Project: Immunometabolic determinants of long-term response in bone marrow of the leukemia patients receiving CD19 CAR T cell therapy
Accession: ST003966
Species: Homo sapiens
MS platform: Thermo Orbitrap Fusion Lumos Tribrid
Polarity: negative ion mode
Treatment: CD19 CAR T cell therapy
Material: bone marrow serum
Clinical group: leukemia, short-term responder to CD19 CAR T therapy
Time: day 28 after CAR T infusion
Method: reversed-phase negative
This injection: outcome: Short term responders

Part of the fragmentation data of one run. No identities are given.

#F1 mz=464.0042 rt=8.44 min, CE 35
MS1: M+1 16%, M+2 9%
strong (>30%): 112.9370 305.0613 320.0848
medium (5-30%): 183.0371 288.0584 321.0880 384.0463
weak (<5%): 74.0245 112.9853 182.0294 268.0523 285.0550 306.0644

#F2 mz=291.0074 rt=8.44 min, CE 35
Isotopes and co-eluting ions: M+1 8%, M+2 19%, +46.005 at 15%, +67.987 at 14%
strong (>30%): 116.9951 166.9918 186.9980
medium (5-30%): 68.9953 92.9952 100.9331 207.0043
weak (<5%): 62.9884 70.9935 132.9900 164.9959 182.9867 202.9927 227.0103

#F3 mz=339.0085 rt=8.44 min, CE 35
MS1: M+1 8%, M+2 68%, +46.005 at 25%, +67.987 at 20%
strong (>30%): 68.9953 94.9944 112.9850 116.9952 144.9909 166.9918
medium (5-30%): 92.9952 128.9955 132.9899 152.9962 154.9920 186.9979 194.9864 214.9928

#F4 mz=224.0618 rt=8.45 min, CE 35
strong (>30%): 96.9596
weak (<5%): 79.9569 224.0609

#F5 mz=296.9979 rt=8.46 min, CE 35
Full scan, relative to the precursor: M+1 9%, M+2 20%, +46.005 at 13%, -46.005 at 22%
strong (>30%): 68.9953 112.9849
medium (5-30%): 96.9595
weak (<5%): 92.9952 124.0068 142.9919 162.9981

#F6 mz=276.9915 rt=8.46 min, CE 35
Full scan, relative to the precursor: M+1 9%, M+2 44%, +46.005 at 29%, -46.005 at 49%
strong (>30%): 192.9886
medium (5-30%): 80.9165 92.9954 116.9950 128.9961 140.9949 142.9921 144.9901 153.0152 168.9902 188.9958 212.9953
weak (<5%): 94.9934 104.9954

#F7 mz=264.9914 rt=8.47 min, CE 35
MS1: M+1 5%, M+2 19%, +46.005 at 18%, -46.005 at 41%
strong (>30%): 68.9953 112.9850 130.9919
medium (5-30%): 128.9950 156.9901 194.9877
weak (<5%): 116.9951 118.9934 140.9953 161.0014 176.9959 178.9916 204.9904 216.9886

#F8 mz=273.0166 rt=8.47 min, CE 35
strong (>30%): 79.9569 80.9647 193.1225
medium (5-30%): 116.9952 150.0679 192.1147
weak (<5%): 92.9952 128.9952 135.0445 149.0014 169.0075 177.0914

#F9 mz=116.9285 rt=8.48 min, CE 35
strong (>30%): 99.9252 116.9279
weak (<5%): 73.0290

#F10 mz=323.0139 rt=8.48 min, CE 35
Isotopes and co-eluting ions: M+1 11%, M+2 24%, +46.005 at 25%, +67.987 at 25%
strong (>30%): 178.9918 198.9979 219.0043
medium (5-30%): 68.9954 92.9952 96.9597 102.9330 116.9956 128.9952 140.9957 146.9608 192.9887 214.9928 239.0102

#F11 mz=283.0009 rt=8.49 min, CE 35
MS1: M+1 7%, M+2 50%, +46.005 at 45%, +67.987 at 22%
strong (>30%): 104.9952 116.9952 128.9952 132.9901 156.9899 166.9920 178.9917 194.9867 222.9816
medium (5-30%): 92.9953 111.0048 159.0061 179.0119 242.9875

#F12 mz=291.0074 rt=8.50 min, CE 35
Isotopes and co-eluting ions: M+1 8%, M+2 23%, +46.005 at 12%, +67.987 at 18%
strong (>30%): 116.9951 166.9918 186.9980
medium (5-30%): 68.9954 92.9952 100.9331 182.9869 207.0042
weak (<5%): 112.9850 140.9954 178.9919 202.9917 204.9888 230.9879

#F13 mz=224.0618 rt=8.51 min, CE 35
strong (>30%): 96.9595
weak (<5%): 79.9569 224.0611

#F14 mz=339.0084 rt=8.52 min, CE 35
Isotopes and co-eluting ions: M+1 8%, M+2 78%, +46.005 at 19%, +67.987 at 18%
strong (>30%): 68.9953 92.9953 94.9944 112.9850 116.9952 166.9917
medium (5-30%): 128.9957 132.9899 144.9905 152.9963 154.9919 182.9867 186.9983 194.9866

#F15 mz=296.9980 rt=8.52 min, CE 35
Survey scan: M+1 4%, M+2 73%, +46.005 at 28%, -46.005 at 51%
strong (>30%): 68.9953 96.9596 112.9850
medium (5-30%): 79.9569 80.9953 92.9953 94.9944 116.9952 124.0067 132.9901 140.9952 144.9911
weak (<5%): 142.9919 153.0154

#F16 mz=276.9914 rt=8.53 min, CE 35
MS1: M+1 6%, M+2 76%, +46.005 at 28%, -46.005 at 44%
strong (>30%): 192.9885
medium (5-30%): 68.9953 92.9952 116.9951 128.9958 140.9952 161.0014 188.9962 212.9943 216.9906 236.9970
weak (<5%): 111.0055 144.9902 168.9903

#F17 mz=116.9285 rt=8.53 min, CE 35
strong (>30%): 99.9253 116.9279
weak (<5%): 73.0291

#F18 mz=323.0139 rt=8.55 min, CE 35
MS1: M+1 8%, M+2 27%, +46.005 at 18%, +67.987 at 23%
strong (>30%): 178.9918 198.9979
medium (5-30%): 68.9953 92.9953 96.9599 102.9331 112.9851 128.9952 166.9921 192.9889 214.9932 219.0042 239.0097 242.9872

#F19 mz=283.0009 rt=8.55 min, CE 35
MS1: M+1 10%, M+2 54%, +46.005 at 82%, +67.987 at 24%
strong (>30%): 116.9951 128.9952 132.9899 156.9900 166.9917 178.9917 194.9865 222.9809
medium (5-30%): 68.9954 78.9986 92.9952 154.9922 179.0116 242.9874

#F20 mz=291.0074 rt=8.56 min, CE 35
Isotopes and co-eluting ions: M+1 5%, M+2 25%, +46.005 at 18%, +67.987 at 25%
strong (>30%): 116.9952 166.9918 186.9980
medium (5-30%): 68.9953 92.9952 94.9942 100.9331 112.9850 132.9904 154.9921 182.9870 202.9922 204.9883 207.0041

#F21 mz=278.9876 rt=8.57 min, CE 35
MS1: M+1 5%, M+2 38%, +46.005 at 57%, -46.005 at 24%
strong (>30%): 68.9953 92.9952 112.9849 116.9951 142.9919 180.9886 192.9886
medium (5-30%): 94.9937 96.9595 130.9919 132.9900 140.9951 145.0077 190.9924

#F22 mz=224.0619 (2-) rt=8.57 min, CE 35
strong (>30%): 96.9596 224.0614
medium (5-30%): 351.1632
weak (<5%): 79.9569 177.9027 178.3001 204.9895

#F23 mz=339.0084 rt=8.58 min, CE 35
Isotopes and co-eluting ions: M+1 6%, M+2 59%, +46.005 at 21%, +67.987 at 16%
strong (>30%): 68.9953 92.9952 94.9943 112.9850 116.9952 144.9902 166.9919 182.9867 194.9865
medium (5-30%): 128.9957 132.9898 152.9960 164.9960 214.9928

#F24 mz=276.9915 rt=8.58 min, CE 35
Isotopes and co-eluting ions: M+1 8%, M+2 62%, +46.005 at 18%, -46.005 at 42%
strong (>30%): 111.0057 192.9884
medium (5-30%): 68.9953 92.9953 108.9901 116.9954 128.9957 136.9849 140.9951 142.9920 168.9897 188.9962 212.9948 216.9909

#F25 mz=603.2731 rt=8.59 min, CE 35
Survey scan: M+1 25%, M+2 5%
strong (>30%): 96.9595 376.2153
medium (5-30%): 122.9846 296.2587 307.1055 340.2484 420.2057
weak (<5%): 78.9586 110.9753 116.9280 239.1180 376.2436 603.2732

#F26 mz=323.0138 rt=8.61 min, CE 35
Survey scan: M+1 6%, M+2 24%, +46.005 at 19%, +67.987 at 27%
strong (>30%): 178.9917 198.9979
medium (5-30%): 68.9953 92.9952 94.9945 102.9330 112.9849 116.9950 128.9953 146.9605 154.9920 166.9919 192.9886 219.0040

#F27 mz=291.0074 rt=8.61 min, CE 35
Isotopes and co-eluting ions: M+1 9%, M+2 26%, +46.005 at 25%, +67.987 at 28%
strong (>30%): 116.9951 166.9918 186.9980
medium (5-30%): 68.9953 92.9952 100.9331 108.9901 140.9953 154.9918 164.9959 182.9868 202.9924 207.0039 230.9875

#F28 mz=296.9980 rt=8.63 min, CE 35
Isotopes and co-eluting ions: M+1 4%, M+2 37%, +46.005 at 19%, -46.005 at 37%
strong (>30%): 68.9953 112.9850 162.9981
medium (5-30%): 92.9952 96.9596 124.0068 140.9950 142.9919
weak (<5%): 116.9951 132.9899 173.0014 188.9956 228.9892 256.9828

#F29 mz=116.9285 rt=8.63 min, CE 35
strong (>30%): 99.9252 116.9279
weak (<5%): 73.0290

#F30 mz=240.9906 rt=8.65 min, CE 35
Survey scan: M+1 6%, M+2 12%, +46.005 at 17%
strong (>30%): 154.9918
medium (5-30%): 68.9953 92.9952 104.9952 192.9884 220.9832
weak (<5%): 79.9570 108.9899 116.9952 137.0012 152.9950

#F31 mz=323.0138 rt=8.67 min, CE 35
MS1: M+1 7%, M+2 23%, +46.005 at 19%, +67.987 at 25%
strong (>30%): 178.9918 198.9979
medium (5-30%): 68.9953 92.9951 112.9850 116.9951 128.9952 142.9918 149.0014 166.9924 192.9885 194.9866 216.9886 219.0042

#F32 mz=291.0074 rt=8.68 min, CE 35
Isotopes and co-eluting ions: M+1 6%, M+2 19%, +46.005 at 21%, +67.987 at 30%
strong (>30%): 116.9951 166.9918 186.9980
medium (5-30%): 68.9953 92.9952 100.9330 108.9900 128.9961 154.9919 174.9980 182.9868 202.9921 204.9894 207.0040

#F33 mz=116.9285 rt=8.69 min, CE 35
strong (>30%): 99.9252 116.9279
weak (<5%): 73.0290

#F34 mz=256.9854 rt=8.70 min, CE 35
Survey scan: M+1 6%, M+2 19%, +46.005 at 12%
strong (>30%): 92.9952
medium (5-30%): 140.9960
weak (<5%): 116.9279 142.9918 208.9832 236.9783

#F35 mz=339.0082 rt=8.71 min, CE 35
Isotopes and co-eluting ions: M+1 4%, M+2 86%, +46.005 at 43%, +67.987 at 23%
strong (>30%): 68.9953 92.9952 94.9943 112.9849 116.9952 128.9958 144.9902 154.9919 164.9958 166.9920 182.9866 194.9869 232.9834
medium (5-30%): 170.9868

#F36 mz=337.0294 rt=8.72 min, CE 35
strong (>30%): 78.9586 96.9690
medium (5-30%): 68.9953 92.9952 112.9849 116.9951 132.9901 152.9954 166.9918 173.0011 193.0072 204.9885 213.0134 232.9834

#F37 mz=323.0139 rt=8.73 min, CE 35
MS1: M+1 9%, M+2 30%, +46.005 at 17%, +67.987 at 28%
strong (>30%): 178.9918 198.9979 219.0041
medium (5-30%): 68.9953 92.9952 102.9330 116.9951 128.9953 146.9604 154.9922 166.9919 194.9867 216.9883 242.9872

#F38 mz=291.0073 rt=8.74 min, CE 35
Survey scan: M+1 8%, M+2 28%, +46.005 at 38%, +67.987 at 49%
strong (>30%): 116.9951 166.9917 186.9979
medium (5-30%): 68.9954 92.9952 100.9331 104.9953 108.9901 142.9925 154.9918 182.9877 204.9887 207.0042 230.9879

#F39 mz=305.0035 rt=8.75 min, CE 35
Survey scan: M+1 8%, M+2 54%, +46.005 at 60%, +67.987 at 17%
strong (>30%): 154.9918 161.0012 178.9917 181.0075 216.9883 244.9833
medium (5-30%): 92.9952 108.9901 116.9951 128.9951 140.9951 201.0137 220.9834 264.9893

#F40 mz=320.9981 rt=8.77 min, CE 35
strong (>30%): 78.9586 96.9690 116.9951
medium (5-30%): 92.9952 102.9995 116.9278 128.9954 132.9901 144.9901 157.0074 166.9917 170.9868 216.9884 232.9834

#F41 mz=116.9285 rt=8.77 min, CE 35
strong (>30%): 99.9252 116.9279
weak (<5%): 73.0290

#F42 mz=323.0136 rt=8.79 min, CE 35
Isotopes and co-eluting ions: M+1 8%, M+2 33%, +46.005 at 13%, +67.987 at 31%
strong (>30%): 178.9918 198.9980 219.0041
medium (5-30%): 68.9953 92.9952 112.9850 116.9951 128.9953 132.9901 154.9919 166.9919 194.9868 216.9885 242.9874

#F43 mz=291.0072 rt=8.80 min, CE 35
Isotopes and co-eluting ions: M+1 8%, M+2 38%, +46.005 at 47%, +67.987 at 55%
strong (>30%): 92.9952 116.9952 166.9917 186.9979
medium (5-30%): 68.9953 100.9330 108.9900 128.9958 140.9953 154.9919 202.9920 204.9886 207.0042 230.9874

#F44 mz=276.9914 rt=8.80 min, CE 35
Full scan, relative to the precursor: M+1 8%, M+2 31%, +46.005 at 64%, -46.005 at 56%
strong (>30%): 68.9953 92.9953 140.9952 192.9885
medium (5-30%): 70.9935 79.9570 104.9953 112.9850 116.9952 162.9980 188.9959 216.9904 236.9970 256.9832

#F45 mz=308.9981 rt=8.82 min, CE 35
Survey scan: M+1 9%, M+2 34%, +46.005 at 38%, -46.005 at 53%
strong (>30%): 204.9884
medium (5-30%): 68.9953 68.9974 78.9587 92.9952 112.9851 116.9952 128.9961 132.9901 135.0055 154.9920 200.9964 224.9947 248.9971

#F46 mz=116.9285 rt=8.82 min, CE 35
strong (>30%): 99.9252 116.9279
weak (<5%): 73.0290

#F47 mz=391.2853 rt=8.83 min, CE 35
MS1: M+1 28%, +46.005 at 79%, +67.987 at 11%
strong (>30%): 68.9953 94.9944 112.9850
medium (5-30%): 92.9952 128.9962 144.9911 176.9971 200.9961 205.0073 221.0024 228.9892 248.9967 268.9831 292.9843

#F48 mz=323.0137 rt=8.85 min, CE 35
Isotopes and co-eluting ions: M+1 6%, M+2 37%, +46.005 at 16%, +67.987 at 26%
strong (>30%): 178.9917 198.9980 219.0041
medium (5-30%): 68.9953 92.9952 108.9899 112.9849 116.9952 128.9953 166.9916 192.9888 194.9865 214.9922 216.9884

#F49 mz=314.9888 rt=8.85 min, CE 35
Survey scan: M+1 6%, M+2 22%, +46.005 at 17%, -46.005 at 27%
strong (>30%): 68.9953 112.9849
medium (5-30%): 130.9919
weak (<5%): 59.0134 116.9951 140.9950 171.0053 178.9918 190.9917 206.9865 210.9979 254.9867

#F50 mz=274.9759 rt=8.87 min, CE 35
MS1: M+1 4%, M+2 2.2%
strong (>30%): 92.9952 158.9867
medium (5-30%): 68.9953 130.9919
weak (<5%): 108.9901 140.9953 142.9919 174.9816 208.9832 274.9747

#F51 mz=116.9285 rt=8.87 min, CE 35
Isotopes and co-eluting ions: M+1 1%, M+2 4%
strong (>30%): 99.9252 116.9279

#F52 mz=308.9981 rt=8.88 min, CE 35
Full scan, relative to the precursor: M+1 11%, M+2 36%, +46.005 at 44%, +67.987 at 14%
strong (>30%): 204.9884
medium (5-30%): 68.9954 90.9856 92.9952 108.9903 116.9951 152.9956 154.9918 170.9866 200.9962 224.9947
weak (<5%): 120.9902 128.9957 140.9955

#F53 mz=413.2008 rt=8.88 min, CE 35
strong (>30%): 96.9595
medium (5-30%): 413.1991
weak (<5%): 68.9953 94.9943 112.9849 116.9279 152.9957 200.9961 205.0073 228.9901 229.0080 240.9890 248.9967 288.9895

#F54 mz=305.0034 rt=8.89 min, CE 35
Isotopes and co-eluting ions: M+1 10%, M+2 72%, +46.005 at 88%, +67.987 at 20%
strong (>30%): 128.9951 154.9918 161.0013 178.9917 216.9884 244.9834
medium (5-30%): 68.9953 92.9952 108.9901 116.9951 140.9950 181.0077 201.0136 264.9894

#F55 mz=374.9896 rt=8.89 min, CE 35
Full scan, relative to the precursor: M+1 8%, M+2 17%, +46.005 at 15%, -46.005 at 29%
strong (>30%): 68.9953 92.9952 112.9850 144.9911 154.9919
medium (5-30%): 70.9935 94.9945 128.9961 130.9919 142.9919 146.9868 170.9866 190.9928 192.9886

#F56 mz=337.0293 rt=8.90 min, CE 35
strong (>30%): 68.9953 78.9586 92.9952 96.9690 112.9850 116.9951 154.9918 166.9919 173.0012 193.0074 204.9885 213.0134 228.9886 256.9833

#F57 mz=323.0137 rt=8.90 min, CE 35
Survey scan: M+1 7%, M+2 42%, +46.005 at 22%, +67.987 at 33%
strong (>30%): 92.9952 178.9917 198.9979 216.9884 219.0040
medium (5-30%): 68.9953 108.9901 116.9951 128.9952 166.9918 214.9924 239.0105 254.9853 282.9801

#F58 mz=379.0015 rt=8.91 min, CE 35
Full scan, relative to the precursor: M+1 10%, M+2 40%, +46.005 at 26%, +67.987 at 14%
strong (>30%): 68.9953 112.9850
medium (5-30%): 92.9952 94.9944 96.9595 130.9919 142.9919 144.9911 162.9982 174.9552 182.9867 202.9925 204.9885 215.0116

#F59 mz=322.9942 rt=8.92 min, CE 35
strong (>30%): 92.9952 116.9952 178.9917 198.9979 216.9884 219.0040
medium (5-30%): 68.9953 112.9850 128.9953 146.9605 166.9917 194.9865 214.9922 282.9797

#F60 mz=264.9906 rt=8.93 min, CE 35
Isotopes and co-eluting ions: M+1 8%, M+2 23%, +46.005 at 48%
strong (>30%): 68.9953 112.9850 116.9952 128.9952 178.9918 216.9883 244.9833
medium (5-30%): 92.9954 96.9597 99.9253 108.9902 176.9956 204.9898 264.9888

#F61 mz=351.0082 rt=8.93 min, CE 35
strong (>30%): 78.9586 140.9952 178.9918 206.9865 216.9885 226.9928 246.9989
medium (5-30%): 92.9953 108.9900 116.9952 128.9956 166.9920 187.0169 198.9983

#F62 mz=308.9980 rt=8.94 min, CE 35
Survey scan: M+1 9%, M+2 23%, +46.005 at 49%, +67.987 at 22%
strong (>30%): 80.9647 90.9854 179.1069 204.9884
medium (5-30%): 63.9620 68.9953 92.9952 112.9850 116.9951 154.9919 161.0965 182.9866 224.9948 240.9883

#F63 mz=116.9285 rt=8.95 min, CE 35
strong (>30%): 99.9252 116.9279

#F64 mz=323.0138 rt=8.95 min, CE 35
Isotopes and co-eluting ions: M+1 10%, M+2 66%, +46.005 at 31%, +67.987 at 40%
strong (>30%): 92.9952 178.9918 198.9979 216.9883 219.0042
medium (5-30%): 68.9953 116.9951 128.9953 146.9604 154.9919 166.9916 194.9869 214.9922 262.9930

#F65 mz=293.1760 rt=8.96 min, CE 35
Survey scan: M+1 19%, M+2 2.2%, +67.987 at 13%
strong (>30%): 220.1458 221.1536 236.1043
medium (5-30%): 71.0134 177.0913 192.1146 205.1224
weak (<5%): 59.0134 92.9952 116.9952 166.9919 293.1743

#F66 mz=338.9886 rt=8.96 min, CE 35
strong (>30%): 68.9953 92.9952 116.9952 154.9918 166.9919 170.9866 174.9979 182.9867 202.9925 204.9884 221.1536 232.9833
medium (5-30%): 108.9901 236.1043

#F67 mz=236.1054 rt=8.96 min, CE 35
strong (>30%): 101.9404
medium (5-30%): 44.9977 56.9428 57.9507 58.9585 92.9952 102.9482 145.9301 148.0523 177.0914 192.1148 236.1044
weak (<5%): 88.9327 146.9380

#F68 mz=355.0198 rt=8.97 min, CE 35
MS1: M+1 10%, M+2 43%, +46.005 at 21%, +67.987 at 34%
strong (>30%): 190.9922 210.9983 231.0046
medium (5-30%): 68.9953 92.9953 108.9903 112.9852 140.9953 154.9922 178.9924 216.9888 226.9930 228.9891 251.0109

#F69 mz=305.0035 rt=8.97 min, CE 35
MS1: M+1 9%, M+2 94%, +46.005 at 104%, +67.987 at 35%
strong (>30%): 140.9950 154.9918 178.9917 216.9884 244.9833
medium (5-30%): 92.9952 108.9900 116.9951 128.9954 161.0011 181.0076 201.0137 220.9838 264.9896

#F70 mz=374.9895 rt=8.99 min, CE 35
strong (>30%): 68.9953 112.9849
medium (5-30%): 92.9952 94.9944 108.9900 118.9920 130.9919 144.9910 146.9869 154.9918 170.9866 192.9886 228.9885 266.9860

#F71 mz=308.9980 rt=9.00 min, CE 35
strong (>30%): 80.9648 90.9855 204.9889
medium (5-30%): 63.9621 92.9954 178.9652 224.9953
weak (<5%): 64.9699 68.9955 108.9903 116.9952 127.1124 128.9963 154.9921

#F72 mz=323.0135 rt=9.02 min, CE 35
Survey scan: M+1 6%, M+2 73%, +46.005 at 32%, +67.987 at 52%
strong (>30%): 78.9585 92.9952 166.9918 178.9917 198.9979 216.9882 219.0040
medium (5-30%): 68.9953 108.9901 116.9951 128.9955 154.9918 214.9920 282.9799

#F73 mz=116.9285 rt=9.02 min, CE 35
strong (>30%): 99.9252 116.9279

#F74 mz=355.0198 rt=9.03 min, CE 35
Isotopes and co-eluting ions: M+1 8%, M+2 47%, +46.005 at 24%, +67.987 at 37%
strong (>30%): 154.9921 190.9922 210.9983 231.0046
medium (5-30%): 68.9954 92.9953 108.9902 112.9850 116.9954 132.9902 140.9954 206.9873 228.9889 251.0108

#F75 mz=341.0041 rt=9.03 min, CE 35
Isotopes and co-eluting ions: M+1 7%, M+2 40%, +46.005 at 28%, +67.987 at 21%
strong (>30%): 216.9889 236.9953
medium (5-30%): 68.9954 92.9953 102.9331 116.9954 128.9961 132.9902 164.9963 166.9922 170.9870 204.9891 252.9892 254.9859

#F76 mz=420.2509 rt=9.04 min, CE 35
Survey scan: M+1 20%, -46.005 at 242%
strong (>30%): 374.2439
medium (5-30%): 68.9953 92.9952 94.9944 112.9850 128.9960 144.9909 146.9868 178.9924 228.9886 248.9952 256.9837 266.9857 276.9899

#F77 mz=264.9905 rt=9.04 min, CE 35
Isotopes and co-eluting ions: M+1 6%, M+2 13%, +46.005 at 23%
strong (>30%): 68.9953 112.9849 178.9916 216.9883 244.9830 264.9888
medium (5-30%): 92.9953 96.9595 116.9950 128.9950 130.9920 156.9900 166.9917 176.9954

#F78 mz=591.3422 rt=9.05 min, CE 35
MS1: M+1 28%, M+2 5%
strong (>30%): 78.9586 168.0423 307.2632
medium (5-30%): 122.9846 169.0458 423.2937
weak (<5%): 112.9850 224.0684 277.2525 278.2560 305.2665 322.2458 365.2872 532.3392

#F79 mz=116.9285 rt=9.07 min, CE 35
strong (>30%): 99.9252 116.9279

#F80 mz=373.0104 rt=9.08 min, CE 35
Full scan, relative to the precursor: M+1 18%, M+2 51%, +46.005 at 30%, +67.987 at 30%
strong (>30%): 178.9919 228.9885 248.9946
medium (5-30%): 68.9953 92.9952 108.9901 112.9849 116.9952 128.9960 170.9867 216.9884 244.9832 264.9893 269.0011

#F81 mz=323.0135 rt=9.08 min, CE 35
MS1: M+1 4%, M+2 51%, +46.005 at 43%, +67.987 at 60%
strong (>30%): 92.9952 116.9951 178.9918 198.9980 216.9883 219.0041
medium (5-30%): 102.9329 128.9954 146.9604 154.9919 166.9918 214.9915 262.9930 282.9798

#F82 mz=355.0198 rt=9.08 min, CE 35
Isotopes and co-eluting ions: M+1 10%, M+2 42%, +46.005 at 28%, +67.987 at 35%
strong (>30%): 190.9917 210.9977 228.9884 231.0041
medium (5-30%): 68.9953 92.9952 108.9901 116.9951 140.9951 154.9918 178.9919 204.9886 251.0103 266.9851

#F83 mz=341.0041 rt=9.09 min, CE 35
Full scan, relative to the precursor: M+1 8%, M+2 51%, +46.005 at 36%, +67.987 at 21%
strong (>30%): 216.9883 236.9946
medium (5-30%): 68.9953 92.9952 102.9329 116.9952 128.9957 164.9957 166.9917 186.9980 194.9865 204.9887 252.9887 254.9847

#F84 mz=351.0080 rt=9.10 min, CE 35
strong (>30%): 116.9951 140.9951 166.9918 178.9917 198.9981 206.9865 216.9883 226.9927 244.9834 246.9988
medium (5-30%): 92.9952 108.9900 187.0168 194.9866

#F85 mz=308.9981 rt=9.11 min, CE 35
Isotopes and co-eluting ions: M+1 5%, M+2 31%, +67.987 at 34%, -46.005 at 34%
strong (>30%): 204.9889
medium (5-30%): 68.9955 80.9647 90.9855 92.9953 96.9598 99.0084 116.9953 152.0838 154.9922 192.9891 224.9952 228.9899 240.9896

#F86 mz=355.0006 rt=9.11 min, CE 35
strong (>30%): 108.9900 190.9917 210.9978 228.9887 231.0042 266.9852
medium (5-30%): 68.9953 92.9952 116.9952 140.9951 154.9918 178.9920 251.0104 294.9801

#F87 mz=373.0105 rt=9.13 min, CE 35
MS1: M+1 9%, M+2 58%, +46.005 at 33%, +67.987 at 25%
strong (>30%): 178.9919 228.9884 248.9947
medium (5-30%): 68.9953 92.9952 112.9850 116.9952 128.9960 198.9981 206.9865 216.9887 264.9889 266.9853 269.0010

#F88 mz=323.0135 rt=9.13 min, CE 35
strong (>30%): 78.9585 92.9952 116.9951 166.9917 178.9917 198.9979 216.9883 219.0040 282.9799
medium (5-30%): 68.9953 146.9604 154.9919 214.9915 254.9851

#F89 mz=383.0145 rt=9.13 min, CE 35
strong (>30%): 92.9952 116.9952 132.9900 178.9920 190.9919 206.9866 210.9979 218.9864 228.9884 231.0042 238.9927 256.9831 258.9985 282.9988

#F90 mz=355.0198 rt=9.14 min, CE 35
strong (>30%): 190.9918 210.9978 228.9884 231.0041 266.9851
medium (5-30%): 68.9953 92.9952 108.9900 116.9952 140.9951 154.9919 178.9918 251.0103 294.9802

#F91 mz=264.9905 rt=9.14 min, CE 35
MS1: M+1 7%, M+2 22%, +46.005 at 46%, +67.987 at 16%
strong (>30%): 68.9953 96.9595 99.9250 112.9850 116.9952 128.9951 178.9916 216.9883
medium (5-30%): 106.9261 108.9900 116.9280 204.9904 244.9829 264.9897
